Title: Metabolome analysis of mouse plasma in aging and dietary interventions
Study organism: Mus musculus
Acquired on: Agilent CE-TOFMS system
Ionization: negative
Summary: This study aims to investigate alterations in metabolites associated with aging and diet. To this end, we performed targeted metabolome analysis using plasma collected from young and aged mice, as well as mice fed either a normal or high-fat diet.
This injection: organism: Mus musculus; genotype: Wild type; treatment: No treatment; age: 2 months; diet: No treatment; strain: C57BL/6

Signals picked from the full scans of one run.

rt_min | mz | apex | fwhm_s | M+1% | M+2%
4.99 | 92.458 | 1.8e3 | 6 | - | -
5.00 | 123.989 | 2.2e3 | 9 | - | -
5.00 | 61.673 | 1.6e3 | 5 | - | -
5.02 | 120.370 | 5.4e3 | 7 | - | -
5.02 | 58.972 | 4.7e3 | 9 | - | -
5.02 | 120.824 | 3.1e3 | 6 | - | -
5.02 | 121.900 | 1.5e3 | 5 | - | -
5.03 | 59.927 | 8.2e3 | 6 | - | -
5.03 | 92.329 | 2.5e3 | 7 | - | -
5.04 | 61.609 | 1.6e3 | 7 | - | -
5.05 | 119.720 | 1.1e4 | 6 | - | -
5.05 | 92.191 | 4.0e3 | 7 | - | -
5.05 | 61.550 | 1.7e3 | 7 | - | -
5.06 | 61.290 | 2.2e3 | 6 | - | -
5.06 | 121.470 | 2.0e3 | 4 | - | -
5.07 | 60.184 | 6.9e3 | 33 | - | -
5.07 | 61.536 | 1.7e3 | 5 | - | -
5.08 | 62.028 | 2.5e3 | 14 | - | -
5.09 | 58.656 | 4.1e3 | 5 | - | -
5.09 | 120.996 | 2.5e3 | 7 | - | -
5.10 | 118.337 | 2.2e3 | 4 | - | -
5.12 | 119.937 | 7.6e3 | 6 | - | -
5.12 | 92.130 | 7.2e3 | 8 | - | -
5.12 | 58.740 | 4.2e3 | 5 | - | -
5.13 | 94.018 | 3.2e3 | 23 | - | -
5.13 | 92.486 | 1.7e3 | 9 | - | -
5.14 | 118.964 | 1.8e3 | 4 | - | -
5.15 | 60.310 | 5.6e3 | 10 | - | -
5.16 | 60.148 | 7.5e3 | 5 | - | -
5.17 | 61.094 | 3.4e3 | 4 | - | -
5.17 | 60.790 | 3.1e3 | 5 | - | -
5.17 | 118.876 | 1.7e3 | 7 | - | -
5.18 | 58.655 | 4.0e3 | 5 | - | -
5.19 | 60.117 | 9.5e3 | 7 | - | -
5.19 | 61.090 | 3.3e3 | 3 | - | -
5.19 | 121.592 | 1.8e3 | 7 | - | -
5.20 | 61.372 | 2.1e3 | 5 | - | -
5.20 | 121.509 | 2.0e3 | 7 | - | -
5.24 | 59.978 | 1.3e4 | 12 | - | -
5.24 | 119.764 | 1.1e4 | 5 | - | -
5.24 | 118.085 | 2.2e3 | 6 | - | -
5.24 | 61.920 | 1.4e3 | 3 | - | -
5.26 | 106.021 | 2.0e3 | 11 | - | -
5.26 | 91.034 | 1.8e3 | 10 | - | -
5.27 | 120.683 | 3.6e3 | 8 | - | -
5.27 | 106.025 | 1.8e3 | 7 | - | -
5.29 | 118.793 | 1.8e3 | 7 | - | -
5.30 | 123.993 | 2.0e3 | 5 | - | -
5.32 | 58.598 | 3.7e3 | 7 | - | -
5.32 | 121.445 | 2.1e3 | 7 | - | -
5.33 | 118.211 | 2.3e3 | 5 | - | -
5.36 | 60.166 | 7.5e3 | 51 | - | -
5.36 | 92.314 | 2.8e3 | 5 | - | -
5.36 | 92.291 | 2.7e3 | 5 | - | -
5.36 | 118.072 | 2.0e3 | 5 | - | -
5.36 | 92.470 | 1.7e3 | 6 | - | -
5.36 | 118.831 | 1.7e3 | 4 | - | -
5.37 | 118.363 | 2.1e3 | 5 | - | -
5.38 | 58.909 | 4.2e3 | 4 | - | -
5.38 | 120.728 | 3.4e3 | 6 | - | -
5.38 | 121.137 | 3.2e3 | 5 | - | -
5.38 | 681.046 | 2.2e3 | 4 | - | -
5.38 | 61.774 | 1.5e3 | 7 | - | -
5.39 | 60.121 | 9.5e3 | 5 | - | -
5.39 | 58.749 | 4.2e3 | 7 | - | -
5.39 | 682.021 | 2.0e3 | 19 | - | -
5.40 | 60.681 | 3.5e3 | 3 | - | -
5.40 | 60.944 | 2.7e3 | 5 | - | -
5.40 | 61.409 | 2.1e3 | 5 | - | -
5.42 | 121.214 | 2.4e3 | 4 | - | -
5.42 | 134.047 | 1.8e3 | 6 | - | -
5.42 | 194.988 | 1.5e3 | 23 | - | -
5.43 | 59.982 | 1.3e4 | 4 | - | -
5.43 | 92.246 | 3.3e3 | 7 | - | -
5.44 | 60.333 | 5.4e3 | 7 | - | -
5.44 | 120.408 | 5.0e3 | 5 | - | -
5.44 | 120.843 | 2.9e3 | 3 | - | -
5.44 | 682.031 | 2.0e3 | 6 | - | -
5.45 | 60.704 | 3.3e3 | 7 | - | -
5.45 | 118.559 | 1.9e3 | 7 | - | -
5.45 | 121.522 | 1.9e3 | 5 | - | -
5.46 | 119.821 | 9.6e3 | 7 | - | -
5.46 | 61.094 | 3.3e3 | 5 | - | -
5.46 | 96.969 | 1.6e3 | 80 | - | -
5.46 | 61.692 | 1.6e3 | 5 | - | -
5.47 | 118.964 | 2.0e3 | 4 | - | -
5.49 | 61.990 | 7.8e3 | 234 | - | -
5.49 | 58.816 | 4.4e3 | 6 | - | -
5.49 | 62.024 | 2.5e3 | 7 | - | -
5.49 | 61.522 | 1.9e3 | 3 | - | -
5.49 | 61.742 | 1.5e3 | 5 | - | -
5.52 | 121.791 | 1.6e3 | 9 | - | -
5.53 | 60.672 | 3.6e3 | 6 | - | -
5.54 | 59.982 | 1.3e4 | 4 | - | -
5.54 | 60.256 | 6.1e3 | 5 | - | -
5.54 | 58.678 | 4.2e3 | 5 | - | -
5.54 | 106.021 | 1.7e3 | 5 | - | -
5.55 | 60.148 | 8.1e3 | 7 | - | -
5.55 | 60.808 | 3.0e3 | 7 | - | -
5.56 | 58.901 | 4.2e3 | 7 | - | -
5.56 | 682.025 | 2.0e3 | 21 | - | -
5.56 | 118.970 | 1.9e3 | 6 | - | -
5.58 | 60.319 | 5.4e3 | 7 | - | -
5.61 | 61.856 | 1.5e3 | 5 | - | -
5.61 | 121.804 | 1.5e3 | 4 | - | -
5.62 | 61.090 | 3.2e3 | 7 | - | -
5.62 | 106.025 | 2.0e3 | 5 | - | -
5.62 | 118.590 | 1.9e3 | 5 | - | -
5.63 | 59.979 | 1.3e4 | 5 | - | -
5.63 | 60.527 | 4.1e3 | 9 | - | -
5.63 | 60.745 | 3.2e3 | 5 | - | -
5.63 | 121.406 | 2.2e3 | 4 | - | -
5.63 | 134.047 | 2.1e3 | 10 | - | -
5.64 | 94.018 | 3.2e3 | 7 | - | -
5.64 | 60.926 | 2.8e3 | 6 | - | -
5.64 | 61.172 | 2.7e3 | 4 | - | -
5.64 | 118.236 | 2.3e3 | 7 | - | -
5.64 | 92.336 | 2.3e3 | 8 | - | -
5.64 | 92.436 | 1.8e3 | 7 | - | -
5.65 | 59.806 | 1.0e4 | 7 | - | -
5.65 | 60.636 | 3.6e3 | 5 | - | -
5.66 | 60.872 | 2.9e3 | 10 | - | -
5.67 | 121.182 | 2.9e3 | 4 | - | -
5.67 | 123.993 | 2.3e3 | 23 | - | -
5.67 | 122.099 | 1.5e3 | 5 | - | -
5.68 | 60.184 | 7.2e3 | 9 | - | -
5.69 | 58.507 | 2.7e3 | 7 | - | -
5.71 | 60.148 | 7.6e3 | 5 | - | -
5.72 | 120.446 | 4.7e3 | 8 | - | -
5.73 | 60.121 | 9.6e3 | 5 | - | -
5.73 | 60.555 | 4.0e3 | 6 | - | -
5.73 | 77.997 | 3.2e3 | 67 | - | -
5.73 | 121.586 | 1.8e3 | 3 | - | -
5.74 | 106.021 | 1.9e3 | 15 | - | -
5.76 | 58.660 | 4.1e3 | 11 | - | -
5.76 | 118.198 | 2.2e3 | 3 | - | -
5.76 | 61.436 | 1.9e3 | 5 | - | -
5.77 | 120.173 | 8.0e3 | 7 | - | -
5.77 | 121.285 | 2.3e3 | 6 | - | -
5.78 | 60.202 | 7.0e3 | 13 | - | -
5.78 | 58.972 | 4.7e3 | 5 | - | -
5.78 | 94.018 | 2.8e3 | 5 | - | -
5.78 | 118.147 | 2.1e3 | 5 | - | -
5.78 | 62.085 | 1.5e3 | 6 | - | -
5.79 | 61.126 | 2.8e3 | 7 | - | -
5.82 | 60.257 | 6.5e3 | 3 | - | -
5.84 | 59.757 | 1.2e4 | 5 | - | -
5.84 | 118.261 | 2.2e3 | 4 | - | -
5.85 | 60.881 | 2.7e3 | 7 | - | -
5.87 | 134.044 | 2.3e3 | 39 | - | -
5.88 | 60.365 | 5.0e3 | 5 | - | -
5.89 | 119.827 | 1.0e4 | 6 | - | -
5.89 | 120.376 | 5.1e3 | 4 | - | -
5.89 | 121.650 | 1.7e3 | 7 | - | -
5.91 | 59.982 | 1.3e4 | 9 | - | -
5.91 | 121.868 | 1.6e3 | 5 | - | -
5.93 | 60.243 | 6.3e3 | 5 | - | -
5.93 | 92.235 | 3.1e3 | 5 | - | -
5.93 | 134.047 | 2.2e3 | 7 | - | -
5.93 | 75.981 | 1.8e3 | 7 | - | -
5.94 | 120.173 | 8.3e3 | 9 | - | -
5.94 | 121.984 | 1.4e3 | 5 | - | -
5.95 | 61.367 | 2.1e3 | 5 | - | -
5.96 | 122.086 | 1.6e3 | 5 | - | -
5.97 | 60.129 | 9.2e3 | 5 | - | -
5.97 | 58.865 | 4.3e3 | 5 | - | -
5.97 | 58.674 | 4.3e3 | 4 | - | -
5.98 | 92.162 | 7.2e3 | 7 | - | -
5.98 | 61.122 | 2.7e3 | 3 | - | -
5.98 | 121.958 | 1.4e3 | 4 | - | -
6.01 | 61.281 | 2.4e3 | 5 | - | -
6.01 | 118.122 | 2.0e3 | 4 | - | -
6.01 | 61.408 | 1.9e3 | 4 | - | -
6.02 | 60.799 | 3.0e3 | 7 | - | -
6.02 | 62.032 | 2.5e3 | 4 | - | -
6.03 | 118.154 | 2.2e3 | 6 | - | -
6.03 | 123.993 | 2.0e3 | 5 | - | -
6.05 | 92.414 | 1.9e3 | 5 | - | -
6.05 | 75.980 | 1.7e3 | 15 | - | -
6.06 | 77.997 | 2.9e3 | 9 | - | -
6.08 | 60.293 | 5.6e3 | 8 | - | -
6.10 | 60.121 | 9.5e3 | 13 | - | -
6.11 | 121.746 | 1.7e3 | 5 | - | -
6.12 | 61.801 | 1.5e3 | 9 | - | -
6.13 | 121.207 | 2.6e3 | 6 | - | -
6.13 | 61.354 | 2.2e3 | 6 | - | -
6.13 | 106.025 | 1.9e3 | 11 | - | -
6.15 | 60.338 | 5.3e3 | 7 | - | -
6.15 | 118.691 | 1.8e3 | 3 | - | -
6.16 | 59.982 | 1.3e4 | 9 | - | -
6.16 | 60.487 | 4.2e3 | 7 | - | -
6.16 | 60.804 | 3.1e3 | 6 | - | -
6.16 | 61.245 | 2.3e3 | 3 | - | -
6.17 | 60.836 | 2.9e3 | 6 | - | -
6.20 | 61.090 | 3.4e3 | 14 | - | -
6.20 | 194.989 | 1.4e3 | 7 | - | -
6.21 | 61.318 | 2.2e3 | 5 | - | -
6.21 | 61.957 | 1.5e3 | 8 | - | -
6.22 | 118.249 | 2.1e3 | 12 | - | -
6.22 | 118.780 | 1.8e3 | 7 | - | -
6.23 | 92.144 | 7.1e3 | 5 | - | -
6.23 | 61.811 | 1.6e3 | 5 | - | -
6.24 | 60.207 | 6.6e3 | 7 | - | -
6.24 | 60.550 | 4.2e3 | 7 | - | -
6.24 | 106.021 | 1.9e3 | 6 | - | -
6.25 | 59.979 | 1.3e4 | 3 | - | -
6.25 | 60.166 | 7.2e3 | 5 | - | -
6.27 | 92.162 | 4.3e3 | 9 | - | -
6.27 | 92.257 | 3.0e3 | 7 | - | -
6.27 | 61.363 | 2.0e3 | 7 | - | -
6.28 | 61.190 | 2.6e3 | 3 | - | -
6.28 | 118.704 | 1.8e3 | 6 | - | -
6.30 | 134.047 | 2.0e3 | 5 | - | -
6.31 | 58.803 | 4.3e3 | 7 | - | -
6.31 | 194.988 | 1.5e3 | 13 | - | -
6.32 | 60.645 | 3.6e3 | 5 | - | -
6.32 | 60.827 | 3.0e3 | 3 | - | -
6.32 | 123.993 | 2.2e3 | 5 | - | -
6.32 | 118.565 | 2.0e3 | 7 | - | -
6.32 | 61.527 | 2.0e3 | 9 | - | -
6.33 | 118.971 | 1.8e3 | 11 | - | -
6.34 | 60.184 | 7.1e3 | 40 | - | -
6.34 | 58.767 | 4.5e3 | 4 | - | -
6.34 | 121.201 | 2.5e3 | 5 | - | -
6.35 | 92.131 | 7.7e3 | 14 | - | -
6.35 | 58.727 | 4.3e3 | 5 | - | -
6.35 | 681.036 | 2.5e3 | 170 | - | -
6.35 | 118.085 | 2.2e3 | 5 | - | -
6.35 | 75.981 | 1.7e3 | 9 | - | -
6.35 | 121.753 | 1.7e3 | 6 | - | -
6.36 | 61.550 | 1.8e3 | 5 | - | -
6.36 | 121.778 | 1.5e3 | 6 | - | -
6.36 | 61.929 | 1.4e3 | 7 | - | -
6.37 | 92.291 | 2.7e3 | 6 | - | -
6.38 | 119.746 | 1.1e4 | 9 | - | -
6.40 | 682.020 | 2.0e3 | 27 | - | -
6.41 | 60.342 | 5.4e3 | 7 | - | -
6.41 | 121.438 | 2.0e3 | 6 | - | -
6.42 | 164.055 | 1.6e3 | 388 | - | -
6.43 | 58.789 | 4.7e3 | 6 | - | -
6.43 | 120.613 | 3.8e3 | 6 | - | -
6.45 | 59.778 | 1.1e4 | 5 | - | -
6.45 | 60.383 | 4.9e3 | 4 | - | -
6.45 | 77.995 | 3.0e3 | 25 | - | -
6.45 | 121.830 | 1.6e3 | 6 | - | -
6.47 | 61.140 | 2.8e3 | 5 | - | -
6.47 | 123.993 | 2.3e3 | 5 | - | -
6.48 | 60.202 | 6.9e3 | 5 | - | -
6.50 | 60.129 | 9.3e3 | 6 | - | -
6.50 | 121.226 | 2.5e3 | 5 | - | -
6.51 | 120.243 | 6.4e3 | 9 | - | -
6.51 | 61.090 | 3.4e3 | 6 | - | -
6.51 | 121.176 | 2.7e3 | 8 | - | -
6.51 | 77.024 | 1.4e3 | 39 | - | -
6.53 | 119.688 | 1.3e4 | 3 | - | -
6.53 | 60.166 | 7.2e3 | 15 | - | -
6.53 | 62.085 | 1.5e3 | 5 | - | -
6.54 | 120.779 | 3.2e3 | 6 | - | -
6.54 | 61.340 | 2.2e3 | 6 | - | -
6.54 | 682.030 | 1.8e3 | 9 | - | -
6.54 | 137.048 | 1.6e3 | 33 | - | -
6.56 | 120.511 | 4.4e3 | 4 | - | -
6.56 | 123.999 | 2.1e3 | 3 | - | -
6.57 | 60.772 | 3.3e3 | 13 | - | -
6.57 | 62.067 | 1.4e3 | 5 | - | -
6.59 | 92.147 | 7.7e3 | 6 | - | -
6.59 | 134.044 | 2.2e3 | 27 | - | -
6.60 | 194.989 | 1.5e3 | 7 | - | -
6.61 | 60.220 | 6.3e3 | 9 | - | -
6.61 | 118.927 | 1.9e3 | 8 | - | -
6.61 | 61.687 | 1.6e3 | 5 | - | -
6.62 | 120.408 | 4.9e3 | 5 | - | -
6.62 | 58.749 | 4.4e3 | 11 | - | -
6.62 | 92.336 | 2.3e3 | 7 | - | -
6.62 | 61.308 | 2.3e3 | 7 | - | -
6.62 | 682.021 | 1.9e3 | 7 | - | -
6.63 | 60.256 | 6.0e3 | 7 | - | -
6.64 | 60.637 | 3.6e3 | 5 | - | -
6.64 | 118.274 | 2.4e3 | 7 | - | -
6.64 | 61.249 | 2.4e3 | 5 | - | -
6.65 | 92.191 | 3.6e3 | 12 | - | -
6.66 | 60.184 | 7.0e3 | 17 | - | -
6.66 | 60.691 | 3.5e3 | 6 | - | -
6.66 | 61.090 | 3.3e3 | 10 | - | -
6.66 | 120.946 | 2.8e3 | 4 | - | -
6.67 | 119.797 | 9.8e3 | 4 | - | -
6.67 | 120.741 | 3.6e3 | 4 | - | -
6.67 | 61.108 | 3.0e3 | 4 | - | -
6.67 | 89.024 | 1.5e3 | 45 | - | -
6.69 | 59.675 | 1.4e4 | 5 | - | -
6.69 | 120.173 | 8.4e3 | 6 | - | -
6.69 | 123.993 | 2.1e3 | 7 | - | -
6.69 | 118.009 | 2.0e3 | 5 | - | -
6.69 | 92.409 | 1.9e3 | 6 | - | -
6.69 | 106.022 | 1.7e3 | 20 | - | -
6.70 | 60.338 | 5.5e3 | 5 | - | -
6.70 | 61.190 | 2.5e3 | 7 | - | -
6.70 | 92.381 | 2.1e3 | 6 | - | -
6.70 | 118.882 | 1.7e3 | 7 | - | -
6.70 | 180.087 | 1.5e3 | 471 | - | -
6.71 | 60.727 | 3.1e3 | 8 | - | -
6.71 | 77.993 | 2.6e3 | 8 | - | -
6.72 | 118.844 | 1.7e3 | 5 | - | -
6.72 | 144.991 | 1.5e3 | 100 | - | -
6.73 | 119.650 | 1.4e4 | 4 | - | -
6.73 | 120.524 | 4.1e3 | 5 | - | -
6.73 | 60.591 | 3.9e3 | 5 | - | -
6.74 | 58.937 | 4.8e3 | 5 | - | -
6.74 | 118.933 | 1.9e3 | 7 | - | -
6.74 | 118.515 | 1.9e3 | 7 | - | -
6.76 | 61.163 | 2.6e3 | 5 | - | -
6.77 | 121.137 | 3.2e3 | 11 | - | -
6.77 | 61.683 | 1.6e3 | 5 | - | -
6.79 | 58.901 | 4.2e3 | 7 | - | -
6.80 | 61.792 | 1.6e3 | 5 | - | -
6.81 | 60.130 | 9.6e3 | 11 | - | -
6.81 | 60.401 | 4.9e3 | 11 | - | -
6.82 | 61.418 | 2.0e3 | 5 | - | -
6.83 | 60.093 | 1.1e4 | 30 | - | -
6.83 | 118.261 | 2.2e3 | 7 | - | -
6.83 | 118.780 | 1.8e3 | 9 | - | -
6.84 | 58.807 | 4.4e3 | 5 | - | -
6.84 | 92.269 | 3.0e3 | 7 | - | -
6.84 | 137.048 | 1.5e3 | 14 | - | -
6.85 | 62.057 | 1.5e3 | 7 | - | -
6.86 | 58.749 | 4.4e3 | 4 | - | -
6.86 | 120.652 | 3.5e3 | 3 | - | -
6.86 | 60.849 | 2.8e3 | 4 | - | -
6.86 | 118.236 | 2.3e3 | 11 | - | -
6.86 | 194.989 | 1.6e3 | 35 | - | -
6.87 | 62.028 | 2.5e3 | 5 | - | -
6.87 | 121.695 | 1.6e3 | 10 | - | -
6.87 | 61.824 | 1.5e3 | 7 | - | -
6.89 | 92.162 | 7.4e3 | 5 | - | -
6.90 | 120.754 | 3.2e3 | 5 | - | -
6.90 | 60.872 | 2.8e3 | 6 | - | -
6.90 | 96.969 | 1.7e3 | 40 | - | -
6.90 | 61.701 | 1.6e3 | 7 | - | -
6.90 | 61.948 | 1.4e3 | 9 | - | -
6.91 | 58.553 | 3.0e3 | 7 | - | -
6.91 | 121.650 | 1.7e3 | 4 | - | -
6.92 | 58.567 | 3.3e3 | 5 | - | -
6.93 | 59.983 | 1.3e4 | 44 | - | -
6.94 | 59.979 | 1.2e4 | 8 | - | -
6.94 | 94.015 | 3.7e3 | 331 | - | -
6.94 | 60.949 | 2.8e3 | 7 | - | -
6.94 | 121.176 | 2.7e3 | 11 | - | -
6.95 | 120.664 | 3.6e3 | 9 | - | -
6.95 | 682.021 | 2.0e3 | 22 | - | -
6.96 | 60.112 | 9.2e3 | 6 | - | -
6.96 | 60.184 | 7.1e3 | 22 | - | -
6.96 | 120.236 | 6.5e3 | 7 | - | -
6.96 | 60.659 | 3.5e3 | 4 | - | -
6.96 | 123.993 | 2.1e3 | 10 | - | -
6.97 | 92.213 | 3.2e3 | 6 | - | -
6.97 | 60.954 | 2.6e3 | 6 | - | -
6.97 | 121.894 | 1.5e3 | 5 | - | -
6.99 | 60.117 | 9.3e3 | 7 | - | -
6.99 | 121.182 | 2.7e3 | 10 | - | -
6.99 | 118.287 | 2.2e3 | 4 | - | -
7.00 | 60.582 | 3.6e3 | 5 | - | -
7.00 | 121.143 | 3.0e3 | 7 | - | -
7.00 | 118.496 | 2.1e3 | 6 | - | -
7.00 | 61.528 | 1.8e3 | 5 | - | -
7.01 | 120.613 | 3.9e3 | 7 | - | -
7.02 | 59.941 | 8.2e3 | 7 | - | -
7.02 | 119.982 | 7.3e3 | 5 | - | -
7.02 | 62.067 | 1.5e3 | 5 | - | -
7.02 | 155.004 | 1.5e3 | 27 | - | -
7.03 | 120.812 | 2.9e3 | 3 | - | -
7.03 | 122.043 | 2.9e3 | 5 | - | -
7.04 | 60.401 | 4.6e3 | 5 | - | -
7.05 | 60.673 | 3.4e3 | 4 | - | -
7.06 | 92.191 | 3.4e3 | 4 | - | -
7.07 | 92.143 | 7.6e3 | 7 | - | -
7.09 | 121.541 | 1.8e3 | 7 | - | -
7.10 | 106.022 | 1.8e3 | 35 | - | -
7.10 | 61.692 | 1.6e3 | 7 | - | -
7.11 | 118.470 | 2.2e3 | 6 | - | -
7.11 | 118.768 | 1.9e3 | 3 | - | -
7.12 | 58.749 | 4.6e3 | 4 | - | -
7.13 | 61.136 | 2.7e3 | 5 | - | -
7.13 | 62.030 | 2.7e3 | 6 | - | -
7.13 | 121.676 | 1.7e3 | 6 | - | -
7.14 | 61.364 | 2.2e3 | 7 | - | -
7.15 | 120.895 | 2.9e3 | 5 | - | -
7.15 | 61.113 | 2.8e3 | 5 | - | -
7.15 | 61.181 | 2.6e3 | 6 | - | -
7.15 | 118.439 | 2.1e3 | 3 | - | -
7.15 | 137.048 | 1.5e3 | 24 | - | -
7.15 | 666.016 | 1.4e3 | 7 | - | -
7.16 | 60.266 | 5.8e3 | 8 | - | -
7.16 | 121.176 | 2.7e3 | 5 | - | -
7.16 | 118.667 | 1.8e3 | 5 | - | -
7.18 | 92.147 | 7.7e3 | 3 | - | -
7.18 | 92.191 | 3.6e3 | 17 | - | -
7.18 | 120.779 | 3.2e3 | 10 | - | -
7.18 | 77.995 | 2.9e3 | 115 | - | -
7.19 | 58.722 | 4.3e3 | 6 | - | -
7.19 | 123.994 | 2.0e3 | 6 | - | -
